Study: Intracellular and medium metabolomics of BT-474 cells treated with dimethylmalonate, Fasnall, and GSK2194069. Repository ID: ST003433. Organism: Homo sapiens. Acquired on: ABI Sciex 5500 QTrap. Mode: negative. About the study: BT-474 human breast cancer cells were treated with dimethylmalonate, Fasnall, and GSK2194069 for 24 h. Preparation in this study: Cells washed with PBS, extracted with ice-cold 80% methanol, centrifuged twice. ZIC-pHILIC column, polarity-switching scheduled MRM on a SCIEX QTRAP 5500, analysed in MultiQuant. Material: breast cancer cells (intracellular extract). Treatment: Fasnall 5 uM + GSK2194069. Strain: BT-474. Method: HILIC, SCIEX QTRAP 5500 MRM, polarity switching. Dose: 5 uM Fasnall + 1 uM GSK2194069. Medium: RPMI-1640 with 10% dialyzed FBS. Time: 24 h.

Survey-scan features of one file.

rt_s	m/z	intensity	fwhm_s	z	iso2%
52	269.249	2.1e3	8	-	-
53	253.217	9.8e2	16	-	-
90	143.108	1.1e5	11	-	-
93	269.249	2.3e4	22	-	-
94	255.230	4.1e5	17	-	-
94	253.217	7.0e4	25	-	-
94	78.960	3.0e3	9	-	-
96	227.202	1.8e4	22	-	-
97	78.960	3.7e3	6	-	-
99	93.035	1.5e5	6	-	-
99	78.960	3.0e3	8	-	-
102	88.052	2.8e4	19	-	-
130	78.960	1.1e2	11	-	-
164	93.035	2.9e5	7	-	-
164	195.045	2.4e5	7	-	-
165	88.052	6.7e5	7	-	-
165	73.030	5.3e5	7	-	-
165	78.960	4.6e3	12	-	-
165	78.960	4.1e3	10	-	-
167	78.960	7.0e3	7	-	-
187	87.009	4.9e5	19	-	-
189	71.014	7.8e5	21	-	-
225	78.960	5.9e2	8	-	-
227	147.045	9.4e5	19	-	-
244	78.960	5.9e2	11	-	-
254	408.011	4.2e2	8	-	-
258	78.960	2.6e3	4	-	-
260	78.960	3.3e3	5	-	-
262	78.960	7.8e3	5	-	-
266	78.960	8.7e3	5	-	-
279	408.011	3.2e3	9	-	-
282	78.960	8.5e3	13	-	-
295	78.960	6.0e4	5	-	-
299	78.960	9.8e4	7	-	-
301	408.011	1.3e3	6	-	-
302	78.960	9.3e4	6	-	-
304	408.011	1.4e3	6	-	-
305	78.960	7.5e4	6	-	-
305	408.011	1.4e3	7	-	-
309	78.960	1.7e4	4	-	-
314	87.009	8.4e3	22	-	-
315	408.011	6.6e2	5	-	-
318	78.960	2.4e3	6	-	-
320	408.011	3.0e3	6	-	-
321	78.960	9.3e3	4	-	-
323	78.960	1.6e4	6	-	-
326	78.960	4.8e4	6	-	-
329	78.960	8.7e4	8	-	-
329	408.011	5.0e4	6	-	-
332	408.011	5.2e4	12	-	-
334	78.960	9.2e4	8	-	-
338	78.960	3.6e4	8	-	-
338	408.011	2.9e4	9	-	-
340	408.011	1.7e4	8	-	-
341	78.960	2.0e4	6	-	-
343	78.960	1.6e4	6	-	-
347	78.960	6.5e3	6	-	-
350	78.960	6.0e3	4	-	-
358	120.012	1.8e4	38	-	-
358	78.960	4.3e3	12	-	-
363	78.960	4.9e3	7	-	-
363	99.009	3.0e3	14	-	-
363	408.011	2.0e3	7	-	-
365	272.900	3.0e5	12	-	-
365	78.960	1.4e4	7	-	-
365	408.011	3.9e3	9	-	-
367	408.011	8.9e3	7	-	-
368	88.040	1.6e5	7	-	-
370	78.960	4.6e4	7	-	-
372	78.960	6.7e4	7	-	-
372	408.011	4.9e4	10	-	-
376	78.960	8.6e4	9	-	-
376	408.011	4.8e4	9	-	-
377	78.960	9.0e4	7	-	-
379	88.040	2.2e6	8	-	-
381	102.056	5.8e6	14	-	-
381	128.035	2.4e6	10	-	-
381	408.011	3.3e4	9	-	-
382	78.960	6.9e4	10	-	-
386	79.957	3.2e6	12	-	-
386	88.040	2.1e6	24	-	-
393	78.960	1.0e4	8	-	-
394	88.040	1.9e6	10	-	-
394	115.004	4.6e5	10	-	-
394	408.011	3.8e3	10	-	-
396	87.009	4.9e3	24	-	-
399	78.960	3.9e3	14	-	-
401	115.004	2.0e5	11	-	-
403	78.960	5.4e3	7	-	-
407	99.009	5.8e3	14	-	-
408	73.033	4.0e4	14	-	-
410	408.011	2.0e3	13	-	-
415	78.960	3.7e3	16	-	-
419	408.011	9.5e2	16	-	-
426	120.012	1.9e4	15	-	-
426	78.960	2.7e3	13	-	-
428	74.007	4.3e3	17	-	-
428	78.960	2.3e2	16	-	-
430	120.012	1.6e4	7	-	-
430	408.011	1.4e3	9	-	-
432	78.960	2.8e3	6	-	-
437	115.004	4.7e5	8	-	-
439	71.014	2.5e5	9	-	-
439	78.960	2.4e3	27	-	-
443	71.014	3.9e5	10	-	-
447	115.004	9.3e5	8	-	-
452	408.011	1.2e3	12	-	-
468	408.011	3.8e3	6	-	-
472	408.011	6.5e3	10	-	-
472	426.020	3.4e3	14	-	-
527	173.009	1.1e5	38	-	-
530	111.009	1.4e6	31	-	-
774	156.078	1.3e5	21	-	-
776	131.083	2.1e6	21	-	-
